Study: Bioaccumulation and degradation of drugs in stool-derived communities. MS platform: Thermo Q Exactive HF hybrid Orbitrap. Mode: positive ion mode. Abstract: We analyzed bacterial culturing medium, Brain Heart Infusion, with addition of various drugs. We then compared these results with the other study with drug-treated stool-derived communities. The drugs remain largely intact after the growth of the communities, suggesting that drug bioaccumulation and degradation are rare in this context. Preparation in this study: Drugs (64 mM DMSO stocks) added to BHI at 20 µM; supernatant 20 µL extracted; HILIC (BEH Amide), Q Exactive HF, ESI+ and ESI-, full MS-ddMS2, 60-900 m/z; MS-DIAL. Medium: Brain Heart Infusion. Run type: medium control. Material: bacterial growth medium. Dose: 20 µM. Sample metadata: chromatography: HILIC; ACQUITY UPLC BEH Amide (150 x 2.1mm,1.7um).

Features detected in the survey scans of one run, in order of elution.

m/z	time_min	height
297.9635	0.64	9.3e5
154.0863	0.65	4.2e6
162.0774	0.65	3.1e6
160.0969	0.65	2.7e6
186.0761	0.65	2.0e6
204.1231	0.65	2.0e6
168.1019	0.65	1.1e6
305.1707	0.65	3.6e6
146.0601	0.65	2.9e6
223.9683	0.65	1.2e6
197.1285	0.66	1.5e6
324.8762	0.66	9.1e5
186.1125	0.67	1.3e6
96.0481	0.67	9.9e5
339.1374	0.67	3.1e6
220.9763	0.68	1.5e6
138.0914	0.69	3.8e6
197.1730	0.69	2.9e6
175.9827	0.69	2.1e6
108.0447	0.69	1.6e6
370.2337	0.69	1.3e6
275.1599	0.69	9.6e5
312.1574	0.69	9.6e5
328.2231	0.69	8.4e5
149.0710	0.69	3.4e6
229.1547	0.69	2.0e6
176.9508	0.69	1.1e6
241.0819	0.69	8.4e5
236.9627	0.70	4.7e6
188.0918	0.70	1.8e6
208.0969	0.70	1.1e6
547.2797	0.70	6.1e5
117.0059	0.71	3.1e6
207.1856	0.71	2.3e6
217.9772	0.71	2.2e6
221.9678	0.71	1.7e6
135.0553	0.71	8.8e5
204.0868	0.71	8.5e5
250.1552	0.71	8.1e5
143.0816	0.71	7.4e5
301.1761	0.71	4.5e5
149.0234	0.71	4.4e5
142.0863	0.71	3.9e5
227.1390	0.71	4.3e6
88.1125	0.71	3.0e6
128.0708	0.71	2.0e6
278.0144	0.71	7.2e5
368.9026	0.71	6.3e5
201.9758	0.71	4.2e5
150.9511	0.71	3.9e5
199.9754	0.72	1.1e6
194.0813	0.72	4.5e5
112.0182	0.72	3.3e5
168.0631	0.72	2.3e6
201.1235	0.72	1.3e6
263.9989	0.72	1.1e6
108.0008	0.72	8.8e5
282.1446	0.72	4.2e5
333.0567	0.72	3.6e5
173.1285	0.73	4.2e6
122.0966	0.73	3.2e6
128.5139	0.73	2.3e6
241.1698	0.73	1.2e6
213.1023	0.73	9.0e5
331.9151	0.73	8.8e5
342.0746	0.73	8.6e5
301.0480	0.73	7.2e5
296.0693	0.73	5.8e5
251.1854	0.73	3.5e5
79.0259	0.74	3.6e6
511.2555	0.74	1.0e6
309.1556	0.74	9.2e5
239.1390	0.74	7.1e5
209.9439	0.74	6.2e5
132.0657	0.74	5.7e5
163.0866	0.74	4.4e5
226.0121	0.74	4.0e5
180.9418	0.74	3.9e5
529.2654	0.74	3.5e5
156.0656	0.74	3.3e6
174.0762	0.74	1.8e6
177.1022	0.74	6.2e5
237.1234	0.74	5.9e5
196.0582	0.74	5.3e5
287.1968	0.74	3.9e5
124.0758	0.75	3.6e6
111.0205	0.75	8.9e5
288.1344	0.75	8.3e5
212.0918	0.75	7.2e5
439.1323	0.75	4.4e5
176.1184	0.75	3.6e5
186.9810	0.76	1.3e6
159.1129	0.76	1.2e6
296.1353	0.76	7.4e5
291.1342	0.76	5.3e5
241.1547	0.76	3.7e5
227.1542	0.77	4.2e6
184.9856	0.77	3.6e6
158.0812	0.77	2.2e6
328.9154	0.77	1.8e6
291.1550	0.77	1.4e6
198.1127	0.77	1.0e6
287.8887	0.77	8.5e5
252.1230	0.77	7.3e5
235.1078	0.77	7.1e5
284.1970	0.77	5.0e5
122.0602	0.77	4.2e5
287.1602	0.77	3.8e5
169.0761	0.77	4.3e6
98.5124	0.77	3.3e6
247.1077	0.77	6.9e5
280.1808	0.77	5.3e5
305.8995	0.77	4.5e5
143.9592	0.77	4.1e5
283.1653	0.77	3.9e5
376.0592	0.77	3.7e5
269.1133	0.77	3.5e5
176.0918	0.78	2.3e6
113.9639	0.78	2.0e6
97.9691	0.78	1.2e6
215.1391	0.78	9.9e5
335.0324	0.78	4.5e5
111.0555	0.78	3.8e5
202.1075	0.78	3.5e5
205.1700	0.79	3.9e6
180.1593	0.79	1.6e6
180.1019	0.79	9.8e5
261.1446	0.79	7.7e5
95.0607	0.79	6.4e5
130.1591	0.79	6.0e5
140.9958	0.79	5.9e5
211.1442	0.79	5.0e5
326.2479	0.79	4.6e5
455.2866	0.79	3.7e5
112.0760	0.79	3.3e5
257.1496	0.79	2.0e6
180.9898	0.79	1.7e6
321.0694	0.79	1.6e6
317.0302	0.79	1.4e6
139.9879	0.79	1.3e6
441.2710	0.79	1.2e6
280.0431	0.79	1.2e6
255.1339	0.79	9.1e5
238.1074	0.79	9.0e5
358.0568	0.79	8.6e5
181.9883	0.79	6.8e5
246.1336	0.79	5.5e5
439.9839	0.79	3.8e5
319.1401	0.79	3.8e5
270.1813	0.79	3.4e5
110.0651	0.80	3.4e6
130.0864	0.80	2.0e6
197.0922	0.80	1.6e6
168.1132	0.80	1.6e6
493.2659	0.80	1.1e6
200.9958	0.80	1.1e6
210.1125	0.80	9.9e5
423.1038	0.80	9.3e5
336.1897	0.80	9.2e5
425.9729	0.80	8.9e5
234.1337	0.80	7.7e5
194.1038	0.80	6.5e5
327.1553	0.80	4.8e5
236.0530	0.80	4.7e5
169.9774	0.80	4.4e5
123.0966	0.80	4.4e5
268.1292	0.80	3.8e5
148.0604	0.80	3.7e5
307.9788	0.80	3.7e5
138.9954	0.81	3.1e6
72.0813	0.81	1.6e6
437.1167	0.81	1.5e6
211.1265	0.81	9.2e5
224.0117	0.81	8.8e5
70.0656	0.81	8.2e5
89.5072	0.81	7.0e5
396.2130	0.81	6.0e5
153.1023	0.81	4.8e5
366.2003	0.81	3.9e5
252.1343	0.81	3.7e5
303.1552	0.81	3.5e5
178.0863	0.81	3.2e5
245.1497	0.81	1.6e6
271.1653	0.81	1.3e6
345.2218	0.81	5.9e5
267.1327	0.81	4.1e5
109.0226	0.81	3.9e5
478.1434	0.81	3.3e5
79.0351	0.82	1.8e6
79.0096	0.82	1.4e6
129.0660	0.82	8.5e5
387.0883	0.82	4.9e5
464.1284	0.82	4.2e5
74.0969	0.83	3.3e6
60.0450	0.83	3.3e6
159.9692	0.83	2.1e6
299.0326	0.83	2.0e6
266.1653	0.83	1.3e6
113.0348	0.83	1.1e6
216.0856	0.83	1.1e6
